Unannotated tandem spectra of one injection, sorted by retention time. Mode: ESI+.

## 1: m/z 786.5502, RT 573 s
* {117.092, 8}
* {175.135, 8}
* {226.954, 8}
* {389.256, 8}
* {447.297, 9}
* {505.340, 13}
* {563.383, 9}
* {621.429, 8}
* {679.471, 7}
* {786.550, 999}

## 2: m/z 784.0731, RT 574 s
* {117.092, 823}
* {175.135, 473}
* {186.126, 559}
* {226.954, 761}
* {389.257, 686}
* {447.293, 999}
* {505.341, 786}
* {563.383, 809}
* {621.423, 824}
* {679.467, 659}

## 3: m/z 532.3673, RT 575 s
* {90.979, 168}
* {129.988, 53}
* {158.966, 325}
* {184.890, 77}
* {226.953, 208}
* {530.380, 51}
* {532.365, 999}

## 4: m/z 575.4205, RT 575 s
* {90.977, 65}
* {184.893, 64}
* {216.925, 42}
* {317.176, 256}
* {318.182, 56}
* {573.387, 70}
* {573.416, 101}
* {575.419, 999}

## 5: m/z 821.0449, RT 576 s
* {158.966, 34}
* {226.954, 106}
* {352.902, 23}
* {785.543, 75}
* {786.043, 63}
* {786.549, 999}
* {787.052, 750}
* {787.553, 372}
* {788.055, 174}
* {788.561, 40}

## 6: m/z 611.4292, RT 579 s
* {158.964, 79}
* {184.078, 53}
* {184.889, 58}
* {200.954, 295}
* {226.954, 68}
* {252.881, 65}
* {320.867, 86}
* {423.367, 287}
* {609.430, 82}
* {611.433, 999}

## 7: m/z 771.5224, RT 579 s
* {117.092, 58}
* {158.966, 151}
* {226.955, 679}
* {294.941, 59}
* {362.931, 89}
* {430.919, 52}
* {447.299, 40}
* {621.430, 42}
* {679.468, 45}
* {771.527, 999}

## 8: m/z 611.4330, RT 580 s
* {158.967, 43}
* {200.957, 165}
* {216.926, 49}
* {226.955, 85}
* {282.283, 32}
* {423.368, 61}
* {608.414, 29}
* {609.416, 42}
* {609.930, 30}
* {611.432, 999}

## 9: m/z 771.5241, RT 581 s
* {90.977, 36}
* {157.125, 24}
* {158.966, 130}
* {226.953, 487}
* {265.965, 31}
* {294.944, 51}
* {362.929, 79}
* {430.921, 60}
* {769.579, 37}
* {771.527, 999}

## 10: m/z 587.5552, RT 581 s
* {90.978, 43}
* {158.966, 63}
* {184.892, 35}
* {216.925, 40}
* {226.949, 45}
* {233.120, 59}
* {252.875, 32}
* {517.402, 41}
* {585.459, 31}
* {587.556, 999}

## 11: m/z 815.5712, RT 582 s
* {158.966, 20}
* {184.076, 29}
* {208.004, 20}
* {216.921, 21}
* {226.954, 52}
* {447.291, 22}
* {505.331, 20}
* {786.544, 30}
* {787.045, 23}
* {815.574, 999}

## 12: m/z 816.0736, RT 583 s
* {158.966, 13}
* {175.137, 11}
* {184.077, 11}
* {208.001, 13}
* {226.954, 31}
* {389.256, 17}
* {447.295, 12}
* {813.581, 11}
* {814.563, 42}
* {816.074, 999}

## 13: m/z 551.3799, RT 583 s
* {129.989, 49}
* {158.967, 43}
* {216.926, 45}
* {549.418, 62}
* {551.378, 999}

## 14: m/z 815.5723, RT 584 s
* {175.135, 9}
* {186.127, 7}
* {226.955, 14}
* {233.178, 6}
* {389.255, 8}
* {447.293, 11}
* {505.344, 12}
* {563.381, 11}
* {795.550, 6}
* {815.571, 999}

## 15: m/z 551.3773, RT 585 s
* {129.990, 21}
* {158.966, 29}
* {184.891, 28}
* {226.957, 22}
* {505.343, 23}
* {551.378, 999}

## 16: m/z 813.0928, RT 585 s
* {117.091, 586}
* {157.105, 489}
* {186.125, 641}
* {226.953, 666}
* {447.298, 999}
* {505.339, 764}
* {563.383, 705}
* {621.428, 731}
* {679.466, 506}
* {737.507, 589}

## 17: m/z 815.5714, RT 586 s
* {175.134, 7}
* {186.126, 7}
* {226.954, 8}
* {389.255, 9}
* {447.299, 10}
* {505.340, 12}
* {563.381, 11}
* {621.428, 7}
* {679.468, 8}
* {815.572, 999}

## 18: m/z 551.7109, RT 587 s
* {90.977, 17}
* {129.992, 18}
* {158.968, 15}
* {216.925, 15}
* {331.217, 14}
* {549.417, 18}
* {551.712, 999}

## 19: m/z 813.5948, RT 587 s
* {175.134, 810}
* {226.955, 766}
* {389.257, 839}
* {447.298, 994}
* {505.340, 800}
* {563.381, 999}
* {621.426, 959}
* {679.469, 772}
* {737.505, 775}
* {795.557, 567}

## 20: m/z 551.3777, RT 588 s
* {90.978, 13}
* {129.990, 16}
* {158.964, 10}
* {184.888, 12}
* {216.925, 18}
* {447.292, 13}
* {505.340, 9}
* {551.377, 999}

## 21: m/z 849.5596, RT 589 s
* {158.965, 39}
* {216.924, 28}
* {226.955, 116}
* {814.559, 64}
* {815.064, 32}
* {815.573, 999}
* {816.072, 862}
* {816.575, 484}
* {817.077, 193}
* {817.579, 45}

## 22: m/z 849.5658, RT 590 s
* {158.965, 32}
* {226.954, 97}
* {814.566, 96}
* {815.062, 51}
* {815.399, 28}
* {815.570, 999}
* {816.074, 845}
* {816.575, 481}
* {817.076, 168}
* {817.572, 71}

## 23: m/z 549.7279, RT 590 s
* {117.094, 494}
* {158.966, 621}
* {208.893, 472}
* {216.926, 866}
* {226.951, 599}
* {389.257, 483}
* {447.293, 439}
* {546.424, 855}
* {547.399, 999}

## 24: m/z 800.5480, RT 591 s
* {117.093, 87}
* {158.966, 151}
* {226.954, 393}
* {320.869, 68}
* {362.930, 89}
* {389.250, 69}
* {505.342, 65}
* {621.423, 89}
* {679.464, 86}
* {800.546, 999}

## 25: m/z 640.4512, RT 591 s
* {129.986, 62}
* {158.964, 53}
* {200.951, 50}
* {226.956, 113}
* {265.967, 74}
* {637.441, 70}
* {637.507, 64}
* {637.951, 69}
* {638.458, 79}
* {640.452, 999}

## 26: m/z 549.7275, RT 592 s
* {90.979, 427}
* {158.965, 999}
* {184.892, 397}
* {216.932, 355}
* {218.921, 367}
* {262.153, 344}
* {546.426, 498}

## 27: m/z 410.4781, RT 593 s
* {140.072, 39}
* {216.927, 49}
* {410.478, 999}

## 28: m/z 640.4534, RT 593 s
* {158.966, 71}
* {216.926, 50}
* {226.957, 80}
* {265.965, 47}
* {637.447, 108}
* {637.525, 49}
* {637.952, 49}
* {638.452, 42}
* {638.517, 38}
* {640.454, 999}

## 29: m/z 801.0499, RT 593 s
* {90.978, 49}
* {158.965, 119}
* {226.954, 550}
* {265.964, 72}
* {294.939, 42}
* {362.931, 60}
* {430.917, 58}
* {505.344, 58}
* {799.542, 77}
* {801.048, 999}

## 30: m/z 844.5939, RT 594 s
* {90.977, 19}
* {158.969, 30}
* {186.126, 24}
* {226.955, 88}
* {265.966, 52}
* {430.915, 21}
* {815.573, 49}
* {816.073, 35}
* {840.584, 20}
* {844.592, 999}

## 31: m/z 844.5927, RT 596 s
* {157.107, 11}
* {158.964, 15}
* {216.925, 13}
* {226.955, 45}
* {265.966, 20}
* {447.297, 13}
* {505.341, 9}
* {621.420, 11}
* {815.569, 16}
* {844.593, 999}

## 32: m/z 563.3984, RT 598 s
* {90.978, 360}
* {115.078, 63}
* {117.093, 73}
* {158.966, 631}
* {226.954, 999}
* {389.254, 73}
* {409.269, 82}
* {438.297, 70}
* {447.296, 84}
* {561.414, 419}

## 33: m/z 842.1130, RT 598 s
* {158.966, 190}
* {175.135, 181}
* {226.955, 999}
* {362.930, 355}
* {389.259, 179}
* {430.918, 373}
* {447.300, 322}
* {505.343, 175}
* {621.427, 170}
* {679.469, 173}

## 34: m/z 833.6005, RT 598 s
* {117.092, 170}
* {158.968, 165}
* {175.136, 200}
* {226.955, 999}
* {362.931, 186}
* {389.259, 150}
* {447.297, 181}
* {505.340, 168}
* {563.383, 177}
* {621.426, 182}

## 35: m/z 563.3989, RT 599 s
* {90.977, 246}
* {158.967, 593}
* {184.890, 103}
* {226.953, 999}
* {313.201, 114}
* {409.274, 134}
* {438.800, 100}
* {447.301, 143}
* {505.343, 100}
* {561.405, 254}

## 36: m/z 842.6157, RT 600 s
* {117.091, 279}
* {226.954, 999}
* {362.928, 241}
* {389.258, 310}
* {447.297, 290}
* {505.341, 304}
* {563.384, 272}
* {621.423, 425}
* {679.462, 302}
* {737.514, 266}

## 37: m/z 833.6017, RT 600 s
* {117.091, 207}
* {157.105, 195}
* {175.137, 226}
* {226.954, 999}
* {362.930, 275}
* {447.296, 243}
* {505.337, 240}
* {563.385, 258}
* {830.070, 323}
* {830.576, 257}

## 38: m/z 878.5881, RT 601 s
* {226.954, 103}
* {265.965, 60}
* {843.587, 49}
* {844.093, 35}
* {844.497, 37}
* {844.593, 999}
* {845.094, 883}
* {845.594, 507}
* {846.099, 217}
* {846.602, 49}

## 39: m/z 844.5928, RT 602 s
* {117.093, 8}
* {175.136, 6}
* {226.954, 8}
* {447.299, 9}
* {505.342, 9}
* {563.382, 9}
* {621.425, 8}
* {679.469, 9}
* {737.506, 6}
* {844.592, 999}

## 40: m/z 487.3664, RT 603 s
* {90.977, 110}
* {158.966, 64}
* {216.926, 89}
* {226.955, 109}
* {485.338, 31}
* {487.366, 999}

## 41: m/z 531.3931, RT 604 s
* {90.978, 119}
* {158.966, 304}
* {184.892, 37}
* {226.954, 188}
* {497.331, 22}
* {531.392, 999}

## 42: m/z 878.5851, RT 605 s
* {226.954, 214}
* {265.965, 126}
* {362.935, 51}
* {843.575, 57}
* {844.089, 58}
* {844.594, 999}
* {845.093, 942}
* {845.595, 469}
* {846.096, 223}
* {874.608, 71}

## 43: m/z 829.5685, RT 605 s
* {158.967, 69}
* {216.926, 172}
* {226.953, 422}
* {265.966, 69}
* {352.902, 144}
* {362.928, 134}
* {420.894, 78}
* {422.883, 76}
* {447.300, 106}
* {829.566, 999}

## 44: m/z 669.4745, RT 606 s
* {90.978, 97}
* {158.966, 263}
* {216.928, 42}
* {218.918, 28}
* {226.955, 551}
* {265.966, 59}
* {294.943, 28}
* {622.034, 33}
* {667.487, 31}
* {669.475, 999}

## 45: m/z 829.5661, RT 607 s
* {158.968, 85}
* {216.925, 215}
* {218.922, 94}
* {226.953, 628}
* {265.966, 70}
* {352.902, 171}
* {362.932, 111}
* {420.888, 123}
* {430.918, 91}
* {829.567, 999}

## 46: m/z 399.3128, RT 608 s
* {90.979, 107}
* {107.965, 57}
* {129.990, 244}
* {197.975, 75}
* {226.953, 53}
* {399.315, 999}

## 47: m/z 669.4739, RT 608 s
* {90.976, 60}
* {129.991, 27}
* {158.942, 26}
* {158.967, 273}
* {216.924, 25}
* {226.954, 472}
* {243.946, 28}
* {265.966, 47}
* {362.932, 28}
* {669.474, 999}

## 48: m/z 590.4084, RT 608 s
* {158.966, 35}
* {184.892, 41}
* {216.925, 50}
* {226.953, 59}
* {252.879, 70}
* {320.867, 29}
* {587.557, 56}
* {588.407, 46}
* {588.547, 29}
* {590.408, 999}

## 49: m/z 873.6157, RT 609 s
* {158.966, 20}
* {226.954, 144}
* {265.963, 29}
* {294.943, 20}
* {362.932, 41}
* {389.253, 15}
* {430.919, 16}
* {447.299, 14}
* {621.428, 17}
* {873.614, 999}

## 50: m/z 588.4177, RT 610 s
* {90.978, 333}
* {117.093, 222}
* {129.989, 287}
* {158.967, 610}
* {184.891, 379}
* {216.925, 999}
* {218.922, 485}
* {226.954, 907}
* {447.296, 224}
* {588.415, 572}

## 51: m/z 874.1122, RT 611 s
* {158.966, 15}
* {226.954, 81}
* {265.965, 18}
* {362.932, 15}
* {430.914, 16}
* {447.297, 10}
* {505.338, 11}
* {621.420, 10}
* {872.603, 88}
* {874.114, 999}

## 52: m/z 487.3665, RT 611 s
* {90.979, 123}
* {158.966, 105}
* {216.925, 123}
* {226.957, 81}
* {284.817, 37}
* {487.364, 999}

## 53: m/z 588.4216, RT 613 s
* {90.978, 461}
* {158.967, 896}
* {184.892, 556}
* {226.955, 950}
* {233.176, 361}
* {389.259, 598}
* {447.296, 999}
* {496.343, 338}
* {505.335, 580}
* {563.381, 502}

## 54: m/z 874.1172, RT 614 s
* {99.082, 7}
* {226.955, 22}
* {362.927, 9}
* {447.298, 9}
* {505.341, 10}
* {563.387, 9}
* {621.425, 8}
* {737.511, 10}
* {872.606, 51}
* {874.115, 999}

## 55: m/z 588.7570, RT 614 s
* {90.978, 494}
* {216.927, 580}
* {226.955, 999}
* {313.199, 490}
* {389.256, 731}
* {409.271, 688}
* {438.795, 513}
* {447.296, 858}
* {505.343, 692}
* {563.380, 655}

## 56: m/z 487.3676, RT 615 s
* {80.947, 41}
* {90.978, 109}
* {158.966, 184}
* {216.925, 48}
* {226.954, 51}
* {284.818, 24}
* {485.347, 45}
* {487.366, 999}

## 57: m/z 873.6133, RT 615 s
* {158.966, 7}
* {226.954, 37}
* {362.931, 10}
* {447.296, 7}
* {505.336, 13}
* {563.383, 10}
* {679.468, 9}
* {737.511, 8}
* {795.555, 7}
* {873.614, 999}

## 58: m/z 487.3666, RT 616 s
* {80.951, 48}
* {90.979, 107}
* {129.991, 44}
* {158.965, 138}
* {216.924, 121}
* {226.957, 63}
* {284.819, 23}
* {485.359, 39}
* {487.367, 999}

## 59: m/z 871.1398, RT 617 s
* {158.967, 195}
* {226.954, 999}
* {265.966, 145}
* {362.930, 212}
* {389.261, 159}
* {430.917, 159}
* {447.294, 148}
* {563.381, 166}
* {679.467, 255}
* {737.510, 160}

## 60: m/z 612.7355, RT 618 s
* {216.926, 151}
* {226.954, 260}
* {590.072, 999}
* {590.406, 980}
* {590.741, 521}
* {591.075, 189}
* {609.424, 287}
* {609.756, 358}
* {610.091, 163}
* {610.426, 149}

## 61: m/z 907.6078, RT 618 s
* {158.967, 72}
* {226.954, 514}
* {265.965, 73}
* {362.931, 245}
* {430.918, 179}
* {498.904, 67}
* {873.614, 999}
* {874.115, 960}
* {874.614, 487}
* {875.119, 156}

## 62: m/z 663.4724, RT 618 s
* {90.976, 91}
* {129.990, 170}
* {158.967, 378}
* {216.923, 110}
* {226.954, 759}
* {252.879, 126}
* {265.965, 138}
* {388.856, 80}
* {661.414, 102}
* {663.475, 999}

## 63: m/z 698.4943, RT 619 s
* {90.978, 60}
* {129.989, 65}
* {158.967, 280}
* {216.926, 97}
* {226.922, 54}
* {226.954, 999}
* {265.969, 78}
* {362.933, 145}
* {430.915, 53}
* {698.497, 974}

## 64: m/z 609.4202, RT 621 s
* {90.978, 22}
* {129.989, 32}
* {158.967, 32}
* {200.954, 54}
* {226.955, 40}
* {265.955, 21}
* {590.072, 44}
* {590.402, 46}
* {590.749, 17}
* {609.421, 999}

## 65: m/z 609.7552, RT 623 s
* {129.988, 9}
* {158.966, 9}
* {200.954, 34}
* {226.954, 13}
* {265.960, 8}
* {336.928, 9}
* {563.382, 9}
* {590.081, 12}
* {590.409, 14}
* {609.754, 999}

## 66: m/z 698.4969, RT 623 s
* {90.977, 159}
* {158.966, 346}
* {216.919, 35}
* {226.954, 999}
* {227.958, 53}
* {265.969, 67}
* {294.941, 42}
* {362.930, 93}
* {430.917, 69}
* {698.495, 810}

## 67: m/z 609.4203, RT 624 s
* {90.979, 6}
* {129.990, 14}
* {158.965, 10}
* {200.955, 13}
* {226.952, 10}
* {265.964, 7}
* {389.252, 7}
* {438.295, 7}
* {447.293, 9}
* {609.421, 999}

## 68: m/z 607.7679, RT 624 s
* {129.990, 816}
* {158.967, 569}
* {197.981, 358}
* {200.955, 477}
* {226.955, 610}
* {265.965, 999}
* {409.269, 252}
* {447.294, 327}
* {467.312, 305}
* {605.430, 330}

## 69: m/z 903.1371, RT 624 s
* {158.966, 35}
* {216.926, 22}
* {226.955, 175}
* {265.962, 21}
* {294.946, 18}
* {362.931, 87}
* {430.916, 58}
* {498.907, 28}
* {901.627, 102}
* {903.135, 999}

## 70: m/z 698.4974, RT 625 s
* {90.978, 96}
* {129.989, 65}
* {158.966, 246}
* {216.925, 63}
* {218.924, 63}
* {226.954, 999}
* {265.966, 79}
* {294.939, 50}
* {362.930, 92}
* {698.492, 310}

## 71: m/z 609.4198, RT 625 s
* {129.989, 7}
* {158.967, 6}
* {200.954, 7}
* {389.257, 6}
* {438.294, 5}
* {447.301, 7}
* {505.340, 6}
* {563.382, 6}
* {609.420, 999}

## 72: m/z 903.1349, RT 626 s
* {158.967, 25}
* {226.954, 139}
* {265.967, 21}
* {294.941, 16}
* {362.930, 44}
* {430.916, 47}
* {498.907, 15}
* {679.467, 15}
* {901.627, 90}
* {903.137, 999}

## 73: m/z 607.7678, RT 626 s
* {129.990, 628}
* {158.966, 519}
* {200.955, 463}
* {226.954, 868}
* {265.966, 999}
* {389.260, 473}
* {438.297, 515}
* {447.296, 702}
* {505.342, 575}
* {563.381, 472}

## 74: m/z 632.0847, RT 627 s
* {90.978, 95}
* {158.966, 325}
* {226.954, 604}
* {362.928, 75}
* {609.077, 65}
* {609.421, 878}
* {609.756, 999}
* {610.090, 593}
* {610.423, 196}
* {610.755, 74}

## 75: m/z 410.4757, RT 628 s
* {90.978, 105}
* {410.477, 999}

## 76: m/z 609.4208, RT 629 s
* {389.259, 6}
* {447.298, 7}
* {505.341, 5}
* {609.420, 999}

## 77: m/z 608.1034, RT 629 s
* {129.988, 647}
* {200.953, 396}
* {226.954, 673}
* {265.966, 999}
* {380.250, 361}
* {389.255, 660}
* {409.270, 340}
* {447.301, 744}
* {505.343, 794}
* {563.384, 404}

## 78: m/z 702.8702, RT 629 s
* {90.978, 70}
* {129.989, 33}
* {158.966, 232}
* {226.954, 999}
* {265.965, 72}
* {294.942, 43}
* {362.932, 164}
* {430.916, 61}
* {610.096, 41}
* {699.479, 30}

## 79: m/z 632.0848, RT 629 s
* {90.978, 68}
* {158.966, 274}
* {226.954, 629}
* {362.931, 48}
* {609.419, 919}
* {609.754, 999}
* {610.088, 559}
* {610.424, 255}
* {610.759, 64}
* {629.103, 86}

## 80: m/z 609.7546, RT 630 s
* {389.255, 6}
* {447.296, 7}
* {505.338, 5}
* {609.754, 999}

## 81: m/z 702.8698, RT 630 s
* {90.978, 69}
* {129.989, 43}
* {158.967, 239}
* {197.977, 26}
* {226.953, 999}
* {227.959, 45}
* {265.964, 109}
* {294.942, 44}
* {362.929, 109}
* {430.918, 57}

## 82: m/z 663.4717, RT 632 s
* {90.977, 98}
* {129.989, 135}
* {158.966, 306}
* {216.924, 96}
* {226.953, 759}
* {265.966, 279}
* {320.869, 108}
* {609.427, 147}
* {609.754, 134}
* {663.470, 999}

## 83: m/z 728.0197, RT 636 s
* {158.966, 388}
* {216.925, 336}
* {218.923, 101}
* {226.954, 850}
* {252.878, 86}
* {265.967, 245}
* {352.901, 81}
* {362.929, 78}
* {420.887, 86}
* {728.020, 999}

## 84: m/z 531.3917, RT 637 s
* {90.978, 122}
* {129.990, 62}
* {158.966, 302}
* {226.952, 118}
* {227.955, 22}
* {529.388, 31}
* {531.392, 999}

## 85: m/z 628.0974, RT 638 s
* {90.978, 52}
* {158.967, 128}
* {216.923, 83}
* {218.922, 94}
* {226.954, 292}
* {380.248, 35}
* {389.257, 40}
* {447.294, 41}
* {467.315, 42}
* {628.096, 999}

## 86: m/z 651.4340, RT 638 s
* {158.966, 87}
* {226.953, 270}
* {243.945, 87}
* {628.091, 102}
* {628.431, 166}
* {628.768, 866}
* {629.103, 999}
* {629.437, 602}
* {629.773, 315}
* {630.112, 78}

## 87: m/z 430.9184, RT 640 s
* {90.978, 884}
* {129.989, 45}
* {158.966, 999}
* {159.967, 25}
* {226.954, 484}
* {429.325, 113}

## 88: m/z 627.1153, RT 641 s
* {90.978, 184}
* {158.966, 357}
* {216.924, 381}
* {226.954, 999}
* {380.249, 195}
* {389.253, 207}
* {447.297, 382}
* {505.339, 292}
* {621.424, 298}
* {624.039, 405}

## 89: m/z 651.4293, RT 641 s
* {158.965, 45}
* {226.954, 99}
* {243.946, 38}
* {628.097, 51}
* {628.429, 67}
* {628.767, 899}
* {629.102, 999}
* {629.437, 542}
* {629.772, 239}
* {630.101, 60}

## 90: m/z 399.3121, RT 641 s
* {90.978, 78}
* {129.989, 389}
* {158.966, 46}
* {397.294, 50}
* {399.312, 999}

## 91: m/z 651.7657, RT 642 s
* {226.953, 87}
* {628.099, 40}
* {628.430, 46}
* {628.767, 869}
* {629.031, 40}
* {629.102, 999}
* {629.436, 597}
* {629.770, 233}
* {630.109, 95}
* {630.443, 31}

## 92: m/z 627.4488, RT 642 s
* {158.966, 593}
* {216.925, 799}
* {226.954, 999}
* {389.255, 519}
* {438.293, 388}
* {447.294, 486}
* {467.313, 415}
* {505.339, 494}
* {621.425, 499}
* {624.036, 357}

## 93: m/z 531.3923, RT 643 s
* {90.978, 134}
* {129.989, 39}
* {158.966, 340}
* {226.954, 187}
* {529.414, 38}
* {531.393, 999}

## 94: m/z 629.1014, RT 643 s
* {447.299, 6}
* {629.101, 999}

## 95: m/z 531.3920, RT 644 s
* {90.977, 249}
* {129.988, 79}
* {158.966, 283}
* {159.967, 22}
* {226.953, 210}
* {529.413, 30}
* {531.392, 999}

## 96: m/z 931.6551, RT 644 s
* {158.966, 27}
* {216.924, 49}
* {226.954, 126}
* {265.966, 29}
* {352.902, 26}
* {362.930, 17}
* {420.890, 23}
* {422.879, 16}
* {488.878, 18}
* {931.656, 999}

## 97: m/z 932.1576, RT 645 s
* {158.966, 40}
* {216.925, 29}
* {226.952, 153}
* {265.966, 49}
* {352.898, 19}
* {362.926, 33}
* {420.888, 40}
* {430.917, 29}
* {679.462, 18}
* {932.155, 999}

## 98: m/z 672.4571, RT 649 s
* {129.989, 429}
* {158.966, 239}
* {226.953, 689}
* {265.965, 999}
* {628.766, 619}
* {629.100, 729}
* {629.443, 320}
* {648.114, 636}
* {648.448, 597}
* {672.460, 651}

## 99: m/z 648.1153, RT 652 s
* {158.968, 9}
* {226.953, 20}
* {265.964, 8}
* {447.293, 8}
* {563.384, 7}
* {628.770, 37}
* {629.101, 42}
* {629.439, 20}
* {629.770, 9}
* {648.114, 999}

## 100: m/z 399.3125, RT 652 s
* {85.999, 56}
* {90.977, 81}
* {129.988, 544}
* {197.977, 63}
* {265.964, 71}
* {399.310, 999}

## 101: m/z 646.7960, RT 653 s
* {129.990, 375}
* {158.966, 603}
* {226.952, 999}
* {389.257, 375}
* {409.273, 423}
* {438.295, 411}
* {467.313, 400}
* {505.340, 569}
* {628.774, 960}
* {629.094, 553}

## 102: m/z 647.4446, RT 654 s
* {158.966, 41}
* {265.966, 39}
* {389.253, 36}
* {447.302, 51}
* {505.337, 36}
* {563.377, 35}
* {621.420, 44}
* {628.762, 62}
* {629.098, 35}
* {647.442, 999}

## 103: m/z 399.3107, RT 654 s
* {85.999, 38}
* {90.978, 89}
* {129.989, 369}
* {158.965, 77}
* {226.954, 41}
* {265.961, 65}
* {399.313, 999}

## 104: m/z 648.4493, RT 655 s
* {226.954, 9}
* {389.253, 7}
* {409.274, 5}
* {447.292, 6}
* {505.340, 5}
* {628.767, 6}
* {648.449, 999}

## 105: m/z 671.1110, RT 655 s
* {158.965, 65}
* {226.954, 147}
* {265.965, 126}
* {647.442, 49}
* {647.777, 82}
* {648.115, 999}
* {648.451, 982}
* {648.784, 694}
* {649.120, 278}
* {649.450, 85}

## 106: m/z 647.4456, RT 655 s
* {226.952, 53}
* {380.248, 48}
* {389.254, 76}
* {438.289, 62}
* {447.295, 90}
* {467.312, 51}
* {505.340, 70}
* {563.379, 64}
* {621.427, 69}
* {647.443, 999}

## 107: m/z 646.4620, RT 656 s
* {226.954, 651}
* {389.255, 898}
* {409.275, 845}
* {438.288, 641}
* {447.296, 981}
* {467.311, 955}
* {496.339, 999}
* {505.336, 910}
* {563.386, 643}
* {621.422, 847}

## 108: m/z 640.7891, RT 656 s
* {380.251, 290}
* {389.256, 281}
* {409.271, 332}
* {438.290, 284}
* {467.312, 461}
* {496.334, 368}
* {638.095, 843}
* {638.435, 999}
* {638.765, 420}
* {639.102, 308}

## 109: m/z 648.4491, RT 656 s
* {447.296, 5}
* {648.449, 999}

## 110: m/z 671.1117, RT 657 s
* {129.988, 32}
* {158.966, 35}
* {226.954, 76}
* {265.966, 45}
* {647.777, 36}
* {648.114, 868}
* {648.449, 999}
* {648.783, 525}
* {649.117, 293}
* {649.452, 92}

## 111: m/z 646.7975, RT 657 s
* {380.252, 835}
* {389.256, 950}
* {409.274, 691}
* {438.290, 977}
* {438.793, 597}
* {447.295, 999}
* {467.313, 808}
* {496.330, 697}
* {505.337, 617}
* {563.380, 791}

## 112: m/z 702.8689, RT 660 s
* {90.978, 66}
* {158.965, 225}
* {226.954, 999}
* {265.964, 49}
* {294.941, 47}
* {362.930, 123}
* {648.113, 161}
* {648.446, 205}
* {648.786, 90}
* {649.112, 43}

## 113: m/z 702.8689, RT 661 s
* {90.977, 74}
* {158.966, 229}
* {226.953, 999}
* {265.966, 46}
* {294.942, 55}
* {362.930, 129}
* {430.918, 48}
* {648.113, 192}
* {648.449, 165}
* {648.783, 105}

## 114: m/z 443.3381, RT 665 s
* {90.978, 37}
* {107.970, 35}
* {129.989, 149}
* {158.963, 32}
* {441.321, 31}
* {443.338, 999}

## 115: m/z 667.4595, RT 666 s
* {90.979, 25}
* {158.965, 60}
* {226.954, 183}
* {265.964, 43}
* {648.113, 287}
* {648.448, 338}
* {648.782, 135}
* {649.116, 51}
* {664.475, 44}
* {667.461, 999}

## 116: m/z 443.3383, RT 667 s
* {129.989, 125}
* {226.955, 30}
* {443.337, 999}

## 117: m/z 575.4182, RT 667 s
* {129.989, 117}
* {158.964, 55}
* {200.954, 34}
* {216.925, 54}
* {226.955, 47}
* {265.963, 44}
* {572.423, 54}
* {572.914, 31}
* {573.409, 53}
* {575.419, 999}

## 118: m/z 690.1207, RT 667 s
* {158.967, 258}
* {216.926, 255}
* {226.953, 504}
* {648.445, 186}
* {666.790, 368}
* {667.119, 191}
* {667.461, 906}
* {667.798, 999}
* {668.129, 586}
* {668.462, 325}

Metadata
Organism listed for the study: Mus musculus
Instrument: impact
Study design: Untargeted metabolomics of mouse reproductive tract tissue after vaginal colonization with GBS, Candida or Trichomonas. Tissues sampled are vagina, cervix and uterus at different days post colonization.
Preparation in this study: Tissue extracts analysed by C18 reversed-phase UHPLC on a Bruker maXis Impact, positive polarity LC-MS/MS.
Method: C18 RP-UHPLC positive maXis Impact
